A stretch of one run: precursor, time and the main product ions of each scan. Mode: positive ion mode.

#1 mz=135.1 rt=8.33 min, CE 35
89.0(100)
117.0(13)
107.0(4)
88.1(2)
75.0(1)
93.1(1)

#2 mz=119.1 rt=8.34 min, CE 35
73.0(100)
100.9(1)
102.1(1)

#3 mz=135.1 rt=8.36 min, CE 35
89.0(100)
117.0(11)
107.0(4)
75.0(1)

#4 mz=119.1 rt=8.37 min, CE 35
73.0(100)
101.0(1)
102.0(1)

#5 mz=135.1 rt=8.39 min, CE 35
89.0(100)
117.0(13)
107.0(6)
93.0(2)
75.1(1)

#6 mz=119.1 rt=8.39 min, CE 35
73.0(100)
101.0(2)
102.1(1)

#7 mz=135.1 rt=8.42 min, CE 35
89.0(100)
88.0(31)
117.0(16)
107.0(8)
115.8(6)
90.0(4)
124.3(2)
118.0(2)
93.1(1)
75.1(1)

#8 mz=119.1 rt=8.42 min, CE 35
73.1(100)
101.0(1)

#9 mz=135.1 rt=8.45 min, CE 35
89.0(100)
88.0(33)
116.9(16)
107.0(6)
115.7(6)
90.0(3)
124.4(3)
118.0(2)
114.3(2)
93.0(1)

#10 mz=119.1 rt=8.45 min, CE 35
73.0(100)
101.0(2)
102.0(2)

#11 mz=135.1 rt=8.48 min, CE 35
89.0(100)
88.0(30)
117.0(17)
107.1(8)
115.7(7)
90.1(3)
124.2(3)
118.0(2)
93.0(2)
75.1(1)

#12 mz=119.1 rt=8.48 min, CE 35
73.0(100)
101.0(2)
102.1(2)

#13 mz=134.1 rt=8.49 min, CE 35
88.0(100)
116.0(9)
117.1(4)
87.1(3)
106.1(1)
89.1(1)

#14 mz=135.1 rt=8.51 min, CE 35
89.0(100)
88.0(29)
117.0(15)
107.0(8)
115.8(6)
90.0(4)
124.4(3)
118.0(3)
75.0(2)
93.0(1)

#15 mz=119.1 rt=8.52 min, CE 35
73.0(100)
102.0(2)
100.9(2)

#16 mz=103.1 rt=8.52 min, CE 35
75.0(100)
60.0(45)
84.9(36)
81.8(15)
90.9(9)
57.0(3)
90.3(3)
86.1(2)
60.9(1)

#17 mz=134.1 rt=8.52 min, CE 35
88.0(100)
116.0(11)
117.0(4)
87.1(3)
106.1(2)
89.0(1)
113.2(1)

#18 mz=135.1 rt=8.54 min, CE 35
89.0(100)
88.0(30)
117.0(15)
107.0(8)
115.8(6)
90.1(4)
124.4(3)
117.9(3)
75.1(1)
93.0(1)

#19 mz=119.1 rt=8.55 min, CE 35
72.9(100)
102.0(3)
100.9(2)

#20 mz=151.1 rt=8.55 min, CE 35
133.0(100)
105.0(35)
110.1(5)
109.1(3)
89.1(3)
123.0(3)
134.0(2)
130.3(2)
57.1(1)
107.1(1)
103.0(1)

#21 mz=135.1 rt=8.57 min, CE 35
89.0(100)
88.0(29)
117.0(14)
106.9(8)
115.9(6)
90.1(3)
118.0(2)
124.4(2)
75.1(1)
92.9(1)

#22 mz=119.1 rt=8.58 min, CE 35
73.0(100)
102.0(3)
101.0(3)
75.0(1)
72.1(1)

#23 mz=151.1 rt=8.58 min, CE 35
133.0(100)
105.0(36)
110.0(6)
89.0(2)
109.0(2)
123.0(2)
134.1(2)
103.1(1)
107.0(1)
57.0(1)

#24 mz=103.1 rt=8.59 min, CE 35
74.9(100)
59.9(50)
84.9(34)
81.8(14)
90.8(9)
57.1(3)
86.0(2)
60.9(1)

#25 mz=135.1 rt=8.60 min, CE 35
89.1(100)
88.0(29)
117.0(15)
106.9(7)
115.8(5)
90.1(4)
118.0(2)
93.0(1)
124.3(1)
87.2(1)

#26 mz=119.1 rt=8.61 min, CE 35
73.0(100)
102.0(4)
100.9(3)
75.0(2)

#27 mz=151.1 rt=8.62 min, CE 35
133.1(100)
105.0(27)
110.1(5)
109.1(2)
89.1(2)
123.1(2)
134.0(1)
103.1(1)

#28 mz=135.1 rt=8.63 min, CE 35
89.0(100)
88.0(29)
117.0(15)
107.0(8)
115.7(7)
90.0(3)
118.0(3)
124.3(2)
75.0(1)
113.1(1)
93.2(1)

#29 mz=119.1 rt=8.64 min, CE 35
73.0(100)
101.0(4)
102.1(3)
75.0(2)

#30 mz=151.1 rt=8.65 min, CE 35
133.0(100)
105.0(33)
110.0(5)
109.0(3)
89.1(3)
123.0(2)
134.1(2)
103.0(1)
107.0(1)
57.0(1)

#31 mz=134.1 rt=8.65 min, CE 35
88.0(100)
115.9(10)
117.0(4)
106.1(2)
89.0(1)
74.1(1)

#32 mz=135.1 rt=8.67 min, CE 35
89.0(100)
88.0(33)
117.0(16)
107.0(9)
115.8(7)
90.0(3)
124.5(3)
118.0(2)
93.0(2)
87.2(1)
75.1(1)
71.1(1)

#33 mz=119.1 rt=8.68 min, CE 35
73.0(100)
102.0(4)
100.9(3)
74.9(2)
91.0(1)

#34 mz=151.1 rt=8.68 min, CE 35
133.0(100)
105.0(36)
110.0(5)
109.1(3)
89.0(2)
123.0(2)
134.0(2)
57.0(1)
107.1(1)

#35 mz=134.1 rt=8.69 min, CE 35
88.0(100)
116.0(10)
117.0(3)
87.1(3)
106.1(2)
89.0(1)

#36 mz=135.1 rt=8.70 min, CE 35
89.0(100)
88.0(36)
117.0(18)
107.0(12)
115.8(7)
90.0(4)
118.0(2)
93.1(2)
113.3(2)
114.3(1)
124.2(1)
75.1(1)

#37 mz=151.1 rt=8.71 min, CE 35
133.0(100)
105.0(36)
110.0(5)
109.0(3)
89.0(2)
134.0(2)
123.0(2)
103.0(1)
107.1(1)
56.9(1)

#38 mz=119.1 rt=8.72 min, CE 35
73.0(100)
102.0(4)
100.9(4)
91.0(2)
74.9(2)
98.4(1)

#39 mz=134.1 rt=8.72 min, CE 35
87.9(100)
116.0(10)
117.1(3)
106.1(1)
88.9(1)
74.0(1)

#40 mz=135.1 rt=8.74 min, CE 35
89.0(100)
87.9(32)
117.0(15)
107.0(9)
115.9(6)
75.1(4)
90.0(3)
118.0(3)
124.2(2)
114.5(2)
103.1(1)
93.1(1)
74.1(1)

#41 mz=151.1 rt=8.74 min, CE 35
133.0(100)
105.0(35)
110.1(6)
109.1(3)
89.1(3)
123.1(2)
134.1(2)
103.1(1)
107.1(1)

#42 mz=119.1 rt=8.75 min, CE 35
73.0(100)
101.0(5)
102.0(5)
75.0(2)
91.1(2)
90.0(1)
60.0(1)

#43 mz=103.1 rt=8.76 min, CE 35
75.0(100)
60.0(51)
84.9(45)
81.8(13)
90.8(6)
57.0(2)
82.5(1)
86.1(1)

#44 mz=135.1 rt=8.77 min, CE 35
89.0(100)
88.0(26)
117.0(13)
107.0(10)
116.2(4)
90.1(3)
115.3(3)
93.1(2)
75.0(2)
118.0(2)
124.4(1)
113.5(1)
123.6(1)
87.1(1)

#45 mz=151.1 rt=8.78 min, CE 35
133.0(100)
105.0(36)
110.0(5)
89.0(3)
109.1(3)
123.0(2)
103.0(2)
134.0(2)
107.1(1)

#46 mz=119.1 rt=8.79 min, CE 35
73.0(100)
102.1(5)
100.9(4)
74.9(2)
91.1(2)
60.0(1)
98.5(1)

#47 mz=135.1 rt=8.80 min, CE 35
89.0(100)
88.0(29)
117.0(18)
107.0(9)
115.9(4)
90.0(3)
118.0(2)
93.1(2)
124.3(2)
71.0(1)
75.1(1)
114.7(1)

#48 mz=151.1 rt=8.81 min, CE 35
133.0(100)
105.0(36)
110.1(5)
89.0(3)
109.1(3)
123.1(2)
134.0(2)
103.0(1)
57.0(1)

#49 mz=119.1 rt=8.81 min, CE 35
73.0(100)
102.0(5)
101.0(5)
74.9(2)
91.1(1)
60.0(1)
98.4(1)
90.2(1)

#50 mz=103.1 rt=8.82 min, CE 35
75.1(100)
59.9(47)
84.9(44)
81.8(16)
90.8(11)
57.0(4)
86.0(2)
82.6(2)
61.1(1)

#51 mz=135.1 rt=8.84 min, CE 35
89.1(100)
88.0(31)
117.0(16)
106.9(9)
116.1(3)
90.1(3)
117.9(2)
93.1(2)
75.1(1)
115.5(1)
124.4(1)
87.0(1)
114.4(1)

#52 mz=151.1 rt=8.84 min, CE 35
133.0(100)
105.0(33)
110.1(5)
109.1(3)
89.1(3)
123.2(2)
134.0(2)
104.4(1)
107.1(1)

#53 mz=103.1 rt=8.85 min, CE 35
74.9(100)
59.9(45)
84.9(43)
81.8(15)
90.8(9)
57.0(4)
86.0(2)
60.9(1)

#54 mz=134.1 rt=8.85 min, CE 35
88.0(100)
116.0(11)
117.0(4)
87.1(3)
106.0(2)
74.0(1)
89.0(1)

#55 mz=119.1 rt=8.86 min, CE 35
73.0(100)
101.0(6)
102.0(5)
75.0(3)
72.1(2)
91.0(2)
98.3(1)
60.0(1)

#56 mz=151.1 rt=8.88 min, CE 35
133.0(100)
105.0(34)
110.0(5)
109.1(3)
89.0(2)
123.0(2)
134.1(2)
103.1(1)
107.1(1)
57.0(1)

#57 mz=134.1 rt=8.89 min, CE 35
88.0(100)
116.0(11)
117.0(4)
87.1(3)
106.1(2)
89.0(1)
62.0(1)
74.1(1)

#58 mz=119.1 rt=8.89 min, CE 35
73.0(100)
102.0(6)
100.9(6)
74.9(3)
91.0(2)
107.4(2)
98.4(1)
90.1(1)

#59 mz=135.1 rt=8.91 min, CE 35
89.0(100)
88.0(32)
117.0(16)
107.0(11)
115.8(7)
90.1(3)
117.9(2)
87.3(2)
124.3(2)
93.1(1)
75.0(1)

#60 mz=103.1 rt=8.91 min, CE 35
75.0(100)
84.9(47)
59.9(47)
81.8(15)
90.7(10)
57.0(3)
86.0(2)
61.1(1)

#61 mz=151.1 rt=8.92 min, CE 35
133.1(100)
105.0(34)
110.0(6)
89.0(3)
109.0(3)
123.1(2)
134.0(2)
56.9(1)
103.0(1)

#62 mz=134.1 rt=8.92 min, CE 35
87.9(100)
116.0(11)
117.0(3)
106.0(2)
89.0(1)

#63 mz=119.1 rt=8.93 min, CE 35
73.0(100)
102.0(7)
101.0(6)
75.0(3)
91.1(2)
98.3(2)
59.9(1)
90.0(1)

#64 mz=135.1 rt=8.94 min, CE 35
89.0(100)
88.0(31)
117.0(16)
107.0(13)
115.8(6)
90.0(3)
118.0(3)
93.0(2)
124.5(1)

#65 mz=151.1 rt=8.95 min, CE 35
133.0(100)
105.0(36)
110.1(6)
109.1(3)
89.0(3)
123.1(2)
134.1(2)
103.1(2)

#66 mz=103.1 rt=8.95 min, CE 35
75.0(100)
84.9(44)
59.9(43)
81.9(15)
90.8(11)
57.0(3)
86.0(2)

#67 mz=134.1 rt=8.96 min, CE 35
88.0(100)
116.0(11)
116.9(3)
87.1(2)
106.0(2)
122.4(1)
89.0(1)

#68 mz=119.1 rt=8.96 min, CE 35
73.0(100)
100.9(7)
102.0(7)
75.0(3)
91.0(2)
59.9(2)
90.0(2)
107.4(1)
98.3(1)

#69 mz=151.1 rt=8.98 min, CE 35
133.0(100)
105.0(36)
110.0(6)
109.1(4)
89.1(3)
123.1(2)
134.1(2)
103.1(2)
57.0(1)

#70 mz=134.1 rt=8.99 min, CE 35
88.0(100)
116.0(10)
117.0(3)
106.1(1)
89.0(1)
113.2(1)

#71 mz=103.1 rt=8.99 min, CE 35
74.9(100)
59.9(53)
84.9(47)
81.8(15)
90.8(10)
57.0(3)
86.0(2)
61.0(1)

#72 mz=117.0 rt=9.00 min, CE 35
99.0(100)
71.0(26)
89.0(23)
74.9(19)
100.0(3)
72.0(2)
73.0(1)
108.0(1)

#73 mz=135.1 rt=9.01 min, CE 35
89.0(100)
88.0(28)
117.0(17)
107.0(12)
116.2(7)
90.1(3)
117.9(3)
93.0(2)
115.4(2)
75.0(1)
124.3(1)

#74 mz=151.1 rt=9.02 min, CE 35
133.0(100)
105.0(33)
110.0(6)
109.1(3)
123.0(3)
89.0(3)
103.1(2)
134.0(2)
107.1(1)

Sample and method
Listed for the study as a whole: Medicago truncatula, blank sample
MS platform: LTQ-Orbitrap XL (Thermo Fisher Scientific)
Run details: organism: Medicago truncatula; treatment: 15N-labeled; tissue: shoot
Project: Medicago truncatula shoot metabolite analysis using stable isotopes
